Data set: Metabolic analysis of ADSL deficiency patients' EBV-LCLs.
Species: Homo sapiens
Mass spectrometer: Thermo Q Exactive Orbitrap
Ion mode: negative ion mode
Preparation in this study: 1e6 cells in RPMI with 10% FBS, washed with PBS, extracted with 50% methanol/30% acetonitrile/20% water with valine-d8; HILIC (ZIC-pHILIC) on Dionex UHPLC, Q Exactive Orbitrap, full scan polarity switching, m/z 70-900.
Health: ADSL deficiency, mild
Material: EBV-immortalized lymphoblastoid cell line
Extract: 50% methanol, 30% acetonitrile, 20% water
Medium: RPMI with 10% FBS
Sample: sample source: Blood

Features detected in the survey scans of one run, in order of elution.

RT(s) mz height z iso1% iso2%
191 348.014 1.8e5 - - -
191 148.007 7.3e4 - - -
191 100.004 6.4e4 - - -
191 84.951 6.1e4 - - -
193 232.925 2.6e5 - - -
193 302.066 7.8e4 - - -
193 163.040 7.3e4 - - -
193 194.940 6.3e4 - - -
193 174.962 5.1e4 - - -
194 103.999 5.8e5 - - -
194 144.067 1.6e5 - - -
195 154.947 3.5e5 - - -
195 90.971 1.9e5 - - -
195 82.954 1.7e5 - - -
195 142.917 1.5e5 - - -
195 254.882 1.2e5 - - -
195 178.018 4.8e4 - - -
197 173.045 6.0e5 1 11 -
197 188.939 2.8e5 - - -
197 125.900 2.2e5 - - -
197 268.925 8.4e4 - - -
197 89.001 8.1e4 - - -
197 160.949 4.9e4 - - -
198 91.029 4.1e5 - - -
198 89.022 4.0e5 - - -
198 174.955 1.4e5 - - -
198 252.884 1.2e5 - - -
199 89.016 3.5e5 - - -
199 186.045 2.8e5 - - -
199 334.897 2.2e5 - - -
199 272.883 9.5e4 - - -
199 219.142 6.2e4 - - -
199 156.943 6.1e4 - - -
199 219.161 6.0e4 - - -
199 89.038 5.1e4 - - -
199 150.002 5.0e4 - - -
199 94.971 4.8e4 - - -
200 89.016 3.4e5 - - -
200 89.032 2.1e5 - - -
200 196.029 2.1e5 - - -
